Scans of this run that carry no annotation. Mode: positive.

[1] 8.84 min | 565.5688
- Major (>25%): 565.570, 310.309, 282.281
- Moderate (5-25%): 562.325, 327.336, 311.311, 299.307, 283.293, 281.294, 117.087, 89.063
- Minor (<5%): 563.333, 508.201, 300.307

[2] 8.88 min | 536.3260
- Major (>25%): 477.295, 282.279
- Moderate (5-25%): 517.016, 488.791, 457.761, 429.291, 365.167, 355.065, 315.346, 283.285, 281.294, 204.152, 177.150, 87.047

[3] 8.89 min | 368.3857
- Major (>25%): 368.389
- Moderate (5-25%): 366.363, 356.057, 349.342, 267.005, 127.111, 86.062

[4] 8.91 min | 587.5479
- Major (>25%): 587.555, 585.440
- Moderate (5-25%): 585.749, 585.479, 584.556, 462.388, 433.980, 350.199, 338.281, 240.162, 239.970, 219.080, 121.104, 118.090

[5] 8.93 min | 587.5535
- Major (>25%): 587.549
- Moderate (5-25%): 585.468, 584.434, 474.296, 239.093, 189.113, 171.103, 131.075
- Minor (<5%): 571.381, 506.466, 269.163, 254.246, 118.095, 87.045

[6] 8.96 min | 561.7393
- Major (>25%): 310.311, 282.280
- Moderate (5-25%): 559.380, 327.334, 309.326, 299.306, 281.294, 117.093
- Minor (<5%): 553.433, 525.357, 468.317, 311.314, 283.282, 233.182

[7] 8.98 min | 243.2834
- Major (>25%): 243.286, 239.891, 120.042, 85.102
- Moderate (5-25%): 241.777, 240.890

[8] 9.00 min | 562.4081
- Major (>25%): 310.309, 282.279
- Moderate (5-25%): 327.339, 311.316, 309.330, 299.306, 283.283, 281.294
- Minor (<5%): 560.380, 559.467, 559.392, 515.329, 310.270, 117.089

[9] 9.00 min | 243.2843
- Major (>25%): 243.286, 85.103
- Moderate (5-25%): 240.872, 216.125, 181.161

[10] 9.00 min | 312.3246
- Major (>25%): 312.328
- Moderate (5-25%): 271.275, 197.039, 181.088, 123.117
- Minor (<5%): 294.170, 272.277, 187.145

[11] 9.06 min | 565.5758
- Major (>25%): 310.311, 282.278
- Moderate (5-25%): 328.340, 327.336, 311.312, 309.325, 300.309, 299.308, 283.281, 281.296
- Minor (<5%): 544.449, 175.132, 159.119, 117.089

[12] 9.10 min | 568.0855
- Major (>25%): 566.571, 565.566, 310.310, 282.279
- Moderate (5-25%): 327.339, 311.313, 309.328, 299.307, 283.281, 281.295, 117.089
- Minor (<5%): 565.335, 328.339, 175.132

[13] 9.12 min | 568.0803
- Major (>25%): 566.570, 565.566, 311.313, 310.310, 282.279
- Moderate (5-25%): 327.338, 309.328, 300.311, 299.302, 283.283, 281.296
- Minor (<5%): 565.520, 328.337, 312.316

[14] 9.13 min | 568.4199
- Major (>25%): 566.569, 565.569, 310.310, 282.279
- Moderate (5-25%): 327.335, 311.311, 309.326, 300.310, 299.306, 283.285, 281.292, 175.131, 117.091
- Minor (<5%): 328.341

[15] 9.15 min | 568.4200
- Major (>25%): 566.566, 565.570, 311.315, 310.310, 282.279
- Moderate (5-25%): 327.337, 312.318, 309.325, 300.307, 299.307, 283.281, 281.296, 117.090
- Minor (<5%): 328.335

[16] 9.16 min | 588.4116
- Major (>25%): 586.055, 585.377, 584.908, 573.492, 558.022, 343.148, 306.209, 255.159, 244.164, 210.989, 112.034, 108.087, 101.103, 81.029

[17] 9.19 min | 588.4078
- Major (>25%): 584.388, 545.376, 542.408, 495.329, 399.217, 329.189, 313.200, 305.877, 274.290, 186.123, 185.113, 117.088, 115.077, 87.042

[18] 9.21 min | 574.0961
- Major (>25%): 227.199, 117.090
- Moderate (5-25%): 572.515, 572.425, 571.417, 320.234, 262.200, 244.143, 233.173, 228.204, 204.148, 186.124, 158.104, 118.095

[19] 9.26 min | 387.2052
- Major (>25%): 387.201, 385.256
- Moderate (5-25%): 385.223, 342.203, 341.184, 304.286, 266.180, 220.868, 151.110, 151.078, 135.115, 133.086, 115.095
- Minor (<5%): 339.350

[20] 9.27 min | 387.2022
- Major (>25%): 385.255, 341.191, 296.197, 191.092, 163.146
- Moderate (5-25%): 385.311, 330.337, 328.211, 327.170, 282.235, 269.169, 196.166, 133.086, 98.983

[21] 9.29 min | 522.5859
- Major (>25%): 443.373, 331.704, 300.062, 298.334, 190.967, 190.902, 175.114
- Moderate (5-25%): 520.576, 503.301, 425.469, 323.274, 290.825, 223.064, 211.135

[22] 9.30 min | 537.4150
- Major (>25%): 537.416, 282.281
- Moderate (5-25%): 534.555, 500.567, 355.070, 343.320, 322.270, 299.307, 284.290, 283.279, 282.238, 281.298, 207.030, 88.039

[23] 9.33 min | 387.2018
- Major (>25%): 387.199
- Moderate (5-25%): 385.255, 385.205, 372.219, 345.128, 342.196, 341.204, 262.987
- Minor (<5%): 385.341, 371.230, 186.080

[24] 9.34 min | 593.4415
- Major (>25%): 576.558, 310.311, 264.267, 244.166, 233.175, 204.157, 175.134, 117.090
- Moderate (5-25%): 273.190, 273.161, 231.160, 215.142, 99.082, 81.031

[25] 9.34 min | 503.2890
- Major (>25%): 503.282, 501.338
- Moderate (5-25%): 501.283, 500.448, 458.281, 457.275, 443.312, 399.227, 362.248, 348.076, 252.036, 213.072, 196.139, 83.083

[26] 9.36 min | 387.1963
- Major (>25%): 387.200, 385.290
- Moderate (5-25%): 385.259, 371.738, 341.194, 339.340, 337.281, 283.255, 239.121, 162.993, 149.133, 109.065, 93.066, 89.057

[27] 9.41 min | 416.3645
- Major (>25%): 416.365
- Moderate (5-25%): 341.274, 323.211, 289.212, 232.096, 231.179, 227.175, 191.116, 177.166, 165.090, 152.082, 151.076, 127.148, 91.022

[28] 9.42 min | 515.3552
- Major (>25%): 515.357
- Moderate (5-25%): 513.377, 446.271, 376.232, 355.162, 347.349, 345.179, 289.117, 284.821, 227.156, 215.171, 160.118, 133.989, 81.031

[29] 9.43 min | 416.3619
- Major (>25%): 416.367, 151.074
- Moderate (5-25%): 414.306, 387.326, 341.287, 260.818, 191.103, 177.127, 175.109, 152.080, 123.065, 119.096, 80.947, 76.039

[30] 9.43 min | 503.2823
- Major (>25%): 503.286, 457.283
- Moderate (5-25%): 501.324, 500.476, 485.344, 419.448, 365.376, 357.189, 335.890, 225.106, 205.078, 169.106, 148.070, 87.045

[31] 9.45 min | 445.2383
- Major (>25%): 445.240, 443.336, 443.298
- Moderate (5-25%): 399.226, 283.260, 135.114, 121.103
- Minor (<5%): 371.223, 286.067, 266.026, 243.938, 225.033, 221.143, 107.964

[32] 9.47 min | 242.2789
- Major (>25%): 172.127, 85.100

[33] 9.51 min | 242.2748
- Major (>25%): 85.101
- Moderate (5-25%): 240.271, 226.081, 216.119

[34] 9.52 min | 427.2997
- Major (>25%): 427.304
- Moderate (5-25%): 425.379, 425.284, 424.344, 409.373, 380.281, 303.215, 283.330, 273.241, 267.255, 233.187, 210.195, 156.137, 90.979

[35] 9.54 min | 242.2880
- Major (>25%): 142.170, 85.102
- Moderate (5-25%): 223.163

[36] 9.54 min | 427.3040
- Major (>25%): 427.302
- Moderate (5-25%): 424.497, 367.215, 357.143, 201.130, 165.095, 119.083
- Minor (<5%): 425.206, 349.270, 275.196, 240.154, 171.135, 90.977

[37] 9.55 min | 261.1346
- Major (>25%): 233.190

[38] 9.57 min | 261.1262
- Major (>25%): 261.129
- Moderate (5-25%): 189.075, 80.950
- Minor (<5%): 259.096, 212.146

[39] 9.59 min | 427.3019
- Major (>25%): 427.300
- Moderate (5-25%): 345.229, 319.098, 313.212, 311.165, 301.133, 270.912, 219.141, 165.093, 163.111, 126.058, 109.103

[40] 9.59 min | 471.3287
- Major (>25%): 471.329
- Moderate (5-25%): 469.431, 469.157, 468.355, 423.331, 417.164, 400.727, 389.344, 299.260, 251.135, 239.143, 199.154, 190.905, 127.110

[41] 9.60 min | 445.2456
- Major (>25%): 445.240, 443.334
- Moderate (5-25%): 443.296, 400.248, 399.233, 341.159, 300.267, 267.193, 233.172, 194.959, 122.035, 119.084, 90.980
- Minor (<5%): 228.173

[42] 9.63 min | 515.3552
- Major (>25%): 515.360
- Moderate (5-25%): 513.419, 513.367, 492.295, 430.961, 270.982, 190.902, 101.062, 98.983
- Minor (<5%): 512.369, 487.823, 437.327, 408.248, 197.991

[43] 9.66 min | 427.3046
- Major (>25%): 427.305
- Moderate (5-25%): 425.457, 425.283, 372.067, 195.168, 190.973, 165.083, 153.125, 149.024, 137.102
- Minor (<5%): 375.740, 187.114

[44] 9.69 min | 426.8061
- Major (>25%): 424.337, 412.470, 411.346, 367.173, 206.125, 201.130, 173.143, 171.135, 165.088, 151.112, 151.073, 97.099, 89.060, 87.046

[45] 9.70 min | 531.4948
- Major (>25%): 529.537, 529.328, 487.999, 471.341, 470.387, 398.356, 283.146, 231.137, 191.108, 190.904, 166.093, 136.116, 129.100, 88.118

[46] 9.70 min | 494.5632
- Major (>25%): 494.566
- Moderate (5-25%): 489.814, 98.986, 85.103
- Minor (<5%): 479.372, 440.023, 439.976, 397.268, 380.988, 357.227, 323.182, 315.224, 195.138, 111.118

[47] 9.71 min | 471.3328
- Major (>25%): 471.330
- Moderate (5-25%): 469.309, 468.348, 332.013, 184.886, 140.902, 102.136
- Minor (<5%): 469.434, 469.190, 468.976, 468.556, 456.217, 322.984, 251.049

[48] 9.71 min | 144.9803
- Major (>25%): 121.965
- Moderate (5-25%): 144.981, 131.965, 123.969, 103.954

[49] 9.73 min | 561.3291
- Major (>25%): 561.327, 559.377
- Moderate (5-25%): 559.495, 558.491, 515.315, 503.352, 457.278, 310.332, 310.304, 283.272, 282.292, 193.131, 186.128, 98.986

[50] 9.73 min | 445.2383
- Major (>25%): 445.239, 443.330, 443.301
- Moderate (5-25%): 443.266, 422.353, 400.245, 399.235, 383.202, 374.984, 289.002, 267.893, 130.078, 107.973, 90.976

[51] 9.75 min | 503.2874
- Major (>25%): 501.325, 500.281, 487.256, 458.278, 457.273, 418.150, 411.132, 399.237, 325.196, 286.814, 283.270, 264.264, 204.135, 117.091

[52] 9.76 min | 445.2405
- Major (>25%): 445.241, 443.332, 443.300
- Moderate (5-25%): 399.227, 398.242, 380.170, 342.199, 341.201, 229.121, 229.003, 163.145, 162.098, 114.052, 107.965

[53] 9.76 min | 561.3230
- Major (>25%): 561.327, 559.515, 559.383
- Moderate (5-25%): 559.446, 558.529, 515.301, 457.280, 432.012, 327.340, 310.309, 282.283, 180.066, 124.088, 90.982

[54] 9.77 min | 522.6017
- Major (>25%): 522.598
- Minor (<5%): 519.312, 507.554, 479.326, 436.271, 424.894, 299.346, 283.034, 269.099, 266.110, 262.211, 208.919, 190.904, 133.088

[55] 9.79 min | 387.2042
- Major (>25%): 387.200, 385.252, 341.190
- Moderate (5-25%): 385.213, 295.185, 287.079, 275.097, 219.207, 144.065
- Minor (<5%): 385.300, 342.211, 299.140, 283.143, 207.206

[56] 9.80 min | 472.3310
- Major (>25%): 472.334, 469.307
- Moderate (5-25%): 461.505, 430.245, 363.166, 333.839, 305.101, 259.172, 241.213, 218.040, 195.101, 183.060, 165.086, 140.063

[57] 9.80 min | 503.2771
- Major (>25%): 503.280
- Moderate (5-25%): 501.390, 501.344, 499.192, 479.328, 464.971, 457.275, 372.955, 335.224, 321.001, 311.303, 233.158
- Minor (<5%): 374.174, 99.075

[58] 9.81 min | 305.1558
- Major (>25%): 305.156
- Moderate (5-25%): 246.076, 209.899, 151.075, 80.944
- Minor (<5%): 303.251, 249.115

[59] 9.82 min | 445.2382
- Major (>25%): 445.239, 443.332
- Moderate (5-25%): 443.297, 406.848, 399.242, 275.274, 275.085, 252.131, 232.135, 182.101, 118.089
- Minor (<5%): 443.123, 400.247, 359.022

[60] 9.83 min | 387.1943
- Major (>25%): 387.198, 385.259
- Moderate (5-25%): 371.231, 341.185, 226.208, 99.084
- Minor (<5%): 161.020

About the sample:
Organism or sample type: Homo sapiens
Instrument: maXis impact HD
Study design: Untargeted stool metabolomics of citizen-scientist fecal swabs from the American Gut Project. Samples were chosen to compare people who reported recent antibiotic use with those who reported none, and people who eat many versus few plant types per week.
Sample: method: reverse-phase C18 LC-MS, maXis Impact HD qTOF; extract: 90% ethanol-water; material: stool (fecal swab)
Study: American Gut Phase 1 - Metabolomics
